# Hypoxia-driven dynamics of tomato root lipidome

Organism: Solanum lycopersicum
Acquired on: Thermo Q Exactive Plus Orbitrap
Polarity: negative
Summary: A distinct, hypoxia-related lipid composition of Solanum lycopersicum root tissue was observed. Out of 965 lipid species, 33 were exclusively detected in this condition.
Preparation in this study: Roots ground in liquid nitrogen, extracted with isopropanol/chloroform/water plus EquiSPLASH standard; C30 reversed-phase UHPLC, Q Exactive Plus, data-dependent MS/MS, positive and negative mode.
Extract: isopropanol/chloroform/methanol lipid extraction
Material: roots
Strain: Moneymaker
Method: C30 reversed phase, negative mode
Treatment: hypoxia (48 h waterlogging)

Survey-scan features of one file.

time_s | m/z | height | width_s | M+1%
91 | 301.0751 | 6.0e4 | 18 | -
93 | 394.0795 | 1.8e5 | 18 | -
93 | 163.8964 | 1.6e5 | 13 | -
93 | 170.8324 | 1.1e5 | 8 | -
93 | 539.3126 | 6.6e4 | 13 | -
94 | 146.9266 | 2.2e5 | 314 | -
94 | 315.2542 | 1.7e5 | 29 | -
94 | 179.8915 | 1.1e5 | 34 | -
94 | 156.8939 | 9.1e4 | 14 | -
94 | 157.1224 | 7.5e4 | 18 | -
94 | 112.0027 | 6.2e4 | 51 | -
96 | 130.9278 | 4.5e5 | 19 | -
96 | 421.2269 | 3.9e5 | 13 | 18
96 | 115.9150 | 1.5e5 | 26 | -
96 | 563.3187 | 1.2e5 | 30 | -
96 | 481.2024 | 1.1e5 | 11 | 49
96 | 267.1968 | 1.1e5 | 19 | -
96 | 174.9255 | 1.1e5 | 13 | -
96 | 430.1639 | 9.7e4 | 11 | -
96 | 346.0729 | 8.4e4 | 11 | -
96 | 323.2230 | 6.7e4 | 37 | -
96 | 171.1382 | 6.7e4 | 18 | -
96 | 316.2577 | 6.7e4 | 16 | -
96 | 100.9287 | 5.6e4 | 27 | -
98 | 146.9223 | 4.9e5 | 317 | -
98 | 353.2007 | 3.3e5 | 14 | -
98 | 160.8917 | 1.1e5 | 86 | -
98 | 442.1978 | 6.8e4 | 19 | -
98 | 228.9939 | 6.7e4 | 75 | -
99 | 277.1446 | 1.2e5 | 24 | -
99 | 112.9883 | 1.1e5 | 16 | -
99 | 159.8929 | 1.0e5 | 22 | -
99 | 116.0341 | 7.6e4 | 13 | -
99 | 361.2136 | 5.5e4 | 27 | -
99 | 184.8891 | 5.3e4 | 54 | -
101 | 180.9727 | 3.8e5 | 90 | -
101 | 144.9282 | 1.1e5 | 27 | -
101 | 116.9233 | 1.0e5 | 22 | -
101 | 351.2212 | 9.6e4 | 10 | -
101 | 159.9381 | 6.2e4 | 35 | -
102 | 342.8551 | 3.9e5 | 140 | -
102 | 160.9345 | 2.6e5 | 43 | -
102 | 206.9722 | 2.4e5 | 24 | -
102 | 154.9732 | 1.4e5 | 43 | -
102 | 158.9675 | 1.1e5 | 24 | -
102 | 144.9163 | 1.1e5 | 21 | -
102 | 144.9587 | 8.5e4 | 24 | -
102 | 183.8971 | 8.0e4 | 27 | -
104 | 341.8574 | 3.3e5 | 140 | -
104 | 317.1330 | 3.1e5 | 19 | 19
104 | 340.8597 | 1.5e5 | 51 | -
104 | 118.9314 | 1.4e5 | 53 | -
104 | 112.9802 | 1.2e5 | 50 | -
104 | 115.9610 | 1.1e5 | 21 | -
104 | 115.8795 | 9.9e4 | 11 | -
104 | 332.8267 | 9.1e4 | 32 | -
104 | 116.9226 | 6.8e4 | 21 | -
104 | 112.9460 | 6.7e4 | 24 | -
104 | 490.7862 | 6.7e4 | 27 | -
104 | 116.9694 | 6.6e4 | 16 | -
104 | 116.8864 | 5.8e4 | 16 | -
104 | 120.9213 | 5.2e4 | 26 | -
106 | 562.3152 | 3.9e5 | 27 | -
106 | 316.0621 | 2.6e5 | 21 | -
106 | 299.1502 | 2.3e5 | 22 | -
106 | 134.9206 | 2.3e5 | 29 | -
106 | 397.2266 | 1.7e5 | 10 | -
106 | 222.8778 | 1.1e5 | 64 | -
106 | 229.1807 | 1.0e5 | 38 | -
106 | 303.1540 | 6.5e4 | 19 | -
107 | 271.0646 | 3.4e5 | 18 | -
107 | 415.3182 | 2.2e5 | 24 | 30
107 | 291.1992 | 1.5e5 | 37 | -
107 | 115.9598 | 1.2e5 | 46 | -
107 | 423.2756 | 8.1e4 | 13 | -
107 | 159.0394 | 7.7e4 | 32 | -
109 | 295.2280 | 2.2e5 | 30 | -
109 | 441.2529 | 9.5e4 | 14 | 40
109 | 219.8783 | 7.6e4 | 53 | -
109 | 132.9275 | 6.1e4 | 11 | -
110 | 117.9238 | 2.4e5 | 46 | -
110 | 115.9236 | 1.7e5 | 45 | -
110 | 151.9878 | 1.4e5 | 272 | -
110 | 115.8781 | 1.3e5 | 43 | -
110 | 158.9814 | 1.2e5 | 29 | -
110 | 116.9235 | 1.1e5 | 13 | -
110 | 158.9084 | 6.8e4 | 50 | -
110 | 452.2789 | 6.1e4 | 11 | -
110 | 512.2995 | 6.0e4 | 26 | -
110 | 383.0930 | 5.5e4 | 22 | -
112 | 474.2628 | 4.1e5 | 27 | 29
112 | 131.9144 | 3.9e5 | 75 | -
112 | 291.1604 | 2.2e5 | 27 | 18
112 | 249.1496 | 1.3e5 | 18 | -
112 | 375.1850 | 1.1e5 | 14 | -
112 | 182.9878 | 1.1e5 | 161 | -
112 | 595.2896 | 6.0e4 | 16 | -
114 | 160.9729 | 4.8e5 | 61 | -
114 | 115.9219 | 3.4e5 | 6 | -
114 | 115.9246 | 1.5e5 | 19 | -
114 | 148.9380 | 1.5e5 | 53 | -
114 | 413.1908 | 1.4e5 | 27 | -
114 | 158.9681 | 9.8e4 | 19 | -
114 | 116.9314 | 8.1e4 | 46 | -
114 | 410.0513 | 6.9e4 | 18 | -
114 | 183.0110 | 6.7e4 | 11 | -
115 | 130.9278 | 4.5e5 | 67 | -
115 | 160.9174 | 2.0e5 | 29 | -
115 | 160.9783 | 1.8e5 | 59 | -
115 | 351.0908 | 1.7e5 | 22 | 26
115 | 312.9711 | 1.5e5 | 26 | -
115 | 297.1710 | 1.5e5 | 26 | -
115 | 362.9707 | 8.9e4 | 24 | -
115 | 181.0862 | 7.5e4 | 45 | -
117 | 472.2706 | 1.7e5 | 32 | -
117 | 132.9149 | 8.4e4 | 8 | -
117 | 413.0509 | 7.5e4 | 21 | -
117 | 281.1762 | 7.4e4 | 22 | -
118 | 225.8970 | 2.9e5 | 8 | -
118 | 146.9377 | 2.5e5 | 6 | -
118 | 358.9765 | 2.4e5 | 26 | 15
118 | 205.8391 | 2.1e5 | 6 | -
118 | 207.8362 | 1.8e5 | 13 | -
118 | 249.9781 | 1.4e5 | 48 | -
118 | 314.9681 | 1.3e5 | 27 | -
118 | 380.0935 | 1.2e5 | 22 | -
118 | 112.9884 | 1.2e5 | 21 | -
118 | 424.2474 | 6.3e4 | 21 | -
118 | 232.9312 | 6.3e4 | 10 | -
118 | 362.8756 | 5.5e4 | 70 | -
120 | 144.8648 | 8.2e4 | 42 | -
122 | 115.9152 | 1.5e5 | 29 | -
122 | 144.9165 | 1.2e5 | 26 | -
122 | 116.9237 | 9.2e4 | 34 | -
122 | 112.9978 | 7.6e4 | 24 | -
123 | 136.8905 | 4.3e5 | 21 | -
123 | 199.8044 | 1.5e5 | 8 | -
123 | 181.8886 | 6.6e4 | 29 | -
123 | 312.7689 | 5.6e4 | 8 | -
125 | 197.8073 | 2.9e5 | 8 | -
125 | 195.8102 | 2.5e5 | 8 | -
125 | 179.8915 | 1.9e5 | 13 | -
125 | 135.8937 | 1.6e5 | 19 | -
125 | 170.8324 | 1.5e5 | 14 | -
125 | 148.9379 | 1.4e5 | 14 | -
125 | 293.8699 | 1.3e5 | 43 | 29
125 | 277.8748 | 8.4e4 | 32 | -
125 | 163.8394 | 8.3e4 | 6 | -
125 | 168.8353 | 8.0e4 | 16 | -
125 | 321.8143 | 8.0e4 | 8 | -
125 | 172.8292 | 7.9e4 | 13 | -
125 | 153.8676 | 7.6e4 | 10 | -
125 | 319.8173 | 6.7e4 | 8 | -
125 | 165.8364 | 6.5e4 | 13 | -
125 | 137.8906 | 6.0e4 | 21 | -
126 | 193.9307 | 1.1e5 | 75 | -
128 | 538.3153 | 9.1e4 | 37 | -
131 | 388.2706 | 5.7e4 | 16 | -
133 | 144.9302 | 8.3e4 | 10 | -
134 | 383.1866 | 3.5e5 | 32 | -
134 | 148.9379 | 1.2e5 | 11 | -
134 | 351.1849 | 9.0e4 | 14 | -
134 | 103.9299 | 5.4e4 | 51 | -
136 | 426.2653 | 2.5e5 | 34 | 28
136 | 305.2159 | 1.3e5 | 18 | -
136 | 497.1795 | 7.7e4 | 30 | -
136 | 473.2740 | 5.5e4 | 30 | -
138 | 326.1880 | 2.2e5 | 38 | 11
138 | 115.9155 | 1.5e5 | 40 | -
138 | 144.9162 | 1.1e5 | 27 | -
138 | 450.2628 | 6.6e4 | 27 | -
139 | 114.9327 | 5.2e5 | 11 | -
139 | 526.3151 | 4.1e5 | 30 | 25
139 | 251.1482 | 6.3e4 | 22 | -
139 | 327.1804 | 6.3e4 | 45 | -
139 | 158.8921 | 6.2e4 | 50 | -
139 | 373.1692 | 5.9e4 | 24 | -
141 | 193.9307 | 9.0e4 | 22 | -
141 | 297.2437 | 7.3e4 | 37 | -
141 | 294.2156 | 6.5e4 | 50 | -
144 | 438.2627 | 4.3e5 | 26 | 21
144 | 250.1448 | 3.6e5 | 26 | -
146 | 115.9154 | 1.2e5 | 22 | -
146 | 243.1965 | 8.7e4 | 34 | -
146 | 116.9227 | 8.6e4 | 37 | -
146 | 206.8827 | 7.5e4 | 77 | -
147 | 115.9158 | 9.9e4 | 11 | -
149 | 163.8964 | 3.6e5 | 40 | -
149 | 197.8073 | 1.7e5 | 14 | -
149 | 119.9307 | 9.7e4 | 38 | -
149 | 170.8323 | 9.1e4 | 16 | -
149 | 112.9977 | 6.8e4 | 18 | -
149 | 135.9013 | 5.2e4 | 21 | -
150 | 571.2891 | 3.3e5 | 24 | 28
150 | 119.9230 | 1.5e5 | 169 | -
150 | 163.9209 | 7.7e4 | 78 | -
150 | 116.9313 | 7.6e4 | 64 | -
152 | 145.9256 | 2.5e5 | 306 | -
152 | 129.9351 | 1.1e5 | 70 | -
152 | 115.9610 | 9.3e4 | 26 | -
